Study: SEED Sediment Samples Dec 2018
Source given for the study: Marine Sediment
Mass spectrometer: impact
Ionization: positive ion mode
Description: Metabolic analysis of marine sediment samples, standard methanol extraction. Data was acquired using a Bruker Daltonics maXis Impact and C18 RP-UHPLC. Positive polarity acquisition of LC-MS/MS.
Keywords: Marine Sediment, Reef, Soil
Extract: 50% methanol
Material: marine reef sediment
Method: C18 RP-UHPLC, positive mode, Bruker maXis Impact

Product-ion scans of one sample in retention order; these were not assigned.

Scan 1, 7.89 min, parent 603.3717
strong (>30%): 603.3724
medium (5-30%): 307.2621

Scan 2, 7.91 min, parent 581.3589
strong (>30%): 581.3583
medium (5-30%): 307.2663

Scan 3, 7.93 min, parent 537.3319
strong (>30%): 537.3320
medium (5-30%): 307.2638
weak (<5%): 81.0703 89.0584 99.0426 123.1158 133.0882 205.0926 256.2648 308.2668 393.2079 497.2755 534.3950

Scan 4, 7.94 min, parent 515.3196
strong (>30%): 515.3182
weak (<5%): 87.0449 88.0763 89.0601 95.0855 99.0431 109.1017 133.0894 137.1337 144.0739 147.1151 256.2618 283.2609 307.2646 308.2722 512.3077 512.4971 512.8069

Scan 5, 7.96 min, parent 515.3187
strong (>30%): 515.3181
medium (5-30%): 256.2628 283.2619 512.4981
weak (<5%): 109.1012 307.2621

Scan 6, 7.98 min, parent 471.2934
strong (>30%): 471.2903
medium (5-30%): 193.0817 353.2646 354.0746 468.2802

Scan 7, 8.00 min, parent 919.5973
strong (>30%): 919.5981
weak (<5%): 89.0592 133.0873 177.1126 307.2610 308.2697

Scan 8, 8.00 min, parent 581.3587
strong (>30%): 581.3571
medium (5-30%): 307.2645
weak (<5%): 308.2662 353.2682 558.0185 579.3468

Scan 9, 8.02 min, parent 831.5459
strong (>30%): 831.5451
weak (<5%): 307.2646

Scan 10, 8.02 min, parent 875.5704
strong (>30%): 875.5710
weak (<5%): 177.1099 307.2593 308.2634 873.5521

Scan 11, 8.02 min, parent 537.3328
strong (>30%): 537.3311
weak (<5%): 89.0593 133.0852 219.1703 282.2741 307.2646 308.2641 534.8321

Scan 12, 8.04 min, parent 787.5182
strong (>30%): 787.5193
weak (<5%): 307.2622

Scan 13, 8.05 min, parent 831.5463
strong (>30%): 831.5434
weak (<5%): 831.4181

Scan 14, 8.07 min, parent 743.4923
strong (>30%): 743.4924

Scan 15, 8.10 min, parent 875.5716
strong (>30%): 875.5721
weak (<5%): 307.2610 308.2656

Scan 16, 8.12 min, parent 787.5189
strong (>30%): 787.5180
weak (<5%): 307.2613

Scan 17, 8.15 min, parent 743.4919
strong (>30%): 743.4916

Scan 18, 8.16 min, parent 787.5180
strong (>30%): 787.5183
weak (<5%): 307.2616

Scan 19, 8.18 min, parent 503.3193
strong (>30%): 503.3187
medium (5-30%): 283.2634
weak (<5%): 500.8048 501.3747

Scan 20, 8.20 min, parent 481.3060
strong (>30%): 481.3053
medium (5-30%): 283.2621 284.2682 479.3376
weak (<5%): 95.0862 140.0672

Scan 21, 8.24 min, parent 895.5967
strong (>30%): 895.5986
weak (<5%): 283.2605

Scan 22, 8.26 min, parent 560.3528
strong (>30%): 560.3525
medium (5-30%): 309.2778
weak (<5%): 89.0581 177.1114 307.2598 310.2810

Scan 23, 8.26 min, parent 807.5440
strong (>30%): 807.5453
weak (<5%): 283.2639 284.2657

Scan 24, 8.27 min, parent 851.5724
strong (>30%): 851.5696
weak (<5%): 538.3451 808.0073

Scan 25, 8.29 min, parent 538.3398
strong (>30%): 538.3387
medium (5-30%): 309.2775
weak (<5%): 133.0818 256.2646 282.2799 284.3015 310.2859 311.2846

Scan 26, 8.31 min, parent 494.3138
strong (>30%): 494.3130
medium (5-30%): 309.2771
weak (<5%): 310.2774

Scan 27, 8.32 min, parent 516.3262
strong (>30%): 516.3259
medium (5-30%): 262.9409 309.2802
weak (<5%): 310.2827

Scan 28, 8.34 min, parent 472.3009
strong (>30%): 472.2979
medium (5-30%): 95.0866 109.1041 244.0789

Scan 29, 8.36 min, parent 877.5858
strong (>30%): 877.5872
weak (<5%): 309.2795 310.2813

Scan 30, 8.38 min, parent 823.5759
strong (>30%): 309.2773 823.5762
medium (5-30%): 89.0577 133.0865 177.1103 310.2852

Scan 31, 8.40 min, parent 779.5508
strong (>30%): 779.5504
medium (5-30%): 309.2790
weak (<5%): 133.0848 177.1101 310.2833

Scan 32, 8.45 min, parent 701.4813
strong (>30%): 701.4813
weak (<5%): 309.2812 310.2884

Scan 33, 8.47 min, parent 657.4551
strong (>30%): 657.4549

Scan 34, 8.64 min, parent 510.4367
strong (>30%): 103.0743 256.2619 283.2631
medium (5-30%): 147.1018 184.8861 228.2301

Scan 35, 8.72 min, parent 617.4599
strong (>30%): 477.9893 540.0069 617.4609
medium (5-30%): 289.9426 331.9518 351.9620 353.9527 393.9722 413.9750 415.9677 455.9886 475.9924 558.0189
weak (<5%): 291.9383 329.9575 333.9450 457.9846 541.0110

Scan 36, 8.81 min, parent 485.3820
strong (>30%): 485.3799
medium (5-30%): 184.8876 200.2011 228.2302 255.2323 265.0820 283.2640 311.2961
weak (<5%): 312.2974

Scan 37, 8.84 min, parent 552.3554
strong (>30%): 550.6278 552.3543
medium (5-30%): 184.8865 285.0129 299.0619 355.0673

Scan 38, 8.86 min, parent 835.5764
strong (>30%): 835.5760
weak (<5%): 140.0701 312.2955 833.5671

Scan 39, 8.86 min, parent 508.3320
strong (>30%): 508.3282
medium (5-30%): 111.1166 256.2637 283.2627 337.3118

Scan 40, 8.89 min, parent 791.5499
strong (>30%): 791.5501
medium (5-30%): 789.5320
weak (<5%): 312.2995 371.1610

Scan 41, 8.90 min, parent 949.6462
strong (>30%): 949.6432
weak (<5%): 284.8126

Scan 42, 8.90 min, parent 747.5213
strong (>30%): 747.5237
weak (<5%): 184.8870

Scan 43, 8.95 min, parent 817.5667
strong (>30%): 817.5649
weak (<5%): 816.5016

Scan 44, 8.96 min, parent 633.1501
strong (>30%): 633.1501
medium (5-30%): 355.0718 357.0666
weak (<5%): 223.0622 225.0591 281.0508 282.0505 283.0516 285.0096 287.0046 299.0688 300.0588 301.0573 311.2932 356.0765 358.0687 371.0994 373.0982

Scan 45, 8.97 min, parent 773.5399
strong (>30%): 773.5389
weak (<5%): 190.9039 338.3159 475.1899 633.1498 634.1530

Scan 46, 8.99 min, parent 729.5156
strong (>30%): 729.5127
weak (<5%): 419.2222 685.4268 686.4365 727.5089

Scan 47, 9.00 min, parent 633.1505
strong (>30%): 633.1487
medium (5-30%): 184.8893 285.0098 357.0710 631.4725
weak (<5%): 223.0631 224.0665 225.0567 266.9951 268.9969 281.0511 284.8142 286.0154 299.0601 355.0696 356.0683 373.1006 437.1906

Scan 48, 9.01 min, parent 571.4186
strong (>30%): 568.5661 571.4193
medium (5-30%): 244.8494 283.2618 284.2946 311.2926 312.3021 569.5636

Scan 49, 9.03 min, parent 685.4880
strong (>30%): 685.4848
weak (<5%): 140.0682 284.8160

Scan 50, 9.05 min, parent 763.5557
strong (>30%): 763.5545
weak (<5%): 184.8889 446.7014

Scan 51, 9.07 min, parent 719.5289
strong (>30%): 719.5293
weak (<5%): 384.7435

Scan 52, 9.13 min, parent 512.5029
strong (>30%): 256.2631 283.2641 512.5048
medium (5-30%): 102.0931 255.2314 257.2674 284.2668 285.2676 510.3513 510.8432
weak (<5%): 80.9471 311.2975

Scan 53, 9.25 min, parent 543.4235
strong (>30%): 543.4229
medium (5-30%): 256.2650 311.2926 540.5385 541.5420
weak (<5%): 184.8881 283.2600 284.2903

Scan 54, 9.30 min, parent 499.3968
strong (>30%): 499.3953
medium (5-30%): 162.9062 184.8857
weak (<5%): 285.8082 314.0851

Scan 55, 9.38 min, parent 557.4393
strong (>30%): 557.4409
medium (5-30%): 184.8885 284.8195
weak (<5%): 285.8126

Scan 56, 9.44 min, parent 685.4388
strong (>30%): 223.0654 341.0179 355.0706 359.0296 371.1000 429.0908 685.4423
medium (5-30%): 225.0436 266.9982 281.0513 285.0078 299.0599 342.0222 356.0697 357.0670 358.0669 360.0303 430.0858

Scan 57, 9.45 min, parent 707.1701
strong (>30%): 707.1692
medium (5-30%): 357.0685
weak (<5%): 223.0646 224.0643 225.0457 266.9963 284.8102 285.0073 299.0629 301.0562 341.0171 355.0704 356.0641 360.0280 371.0985 373.0992 430.0905 431.0930

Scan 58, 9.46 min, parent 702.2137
strong (>30%): 223.0627 281.0510 299.0626 341.0181 355.0688 356.0703
medium (5-30%): 147.0663 225.0433 266.9993 285.0088 357.0684 359.0260 360.0305 371.1000 372.0987 429.0915 430.0854 445.1257

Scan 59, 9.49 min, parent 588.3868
strong (>30%): 588.3846
medium (5-30%): 227.1981 558.0169 586.0522
weak (<5%): 80.9476 184.8898

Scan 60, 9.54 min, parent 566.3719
strong (>30%): 566.3688
medium (5-30%): 184.8904 227.2003 283.2663 284.2980 284.8116 311.2943 327.3379
weak (<5%): 282.2756 310.3155 312.3213 563.3926
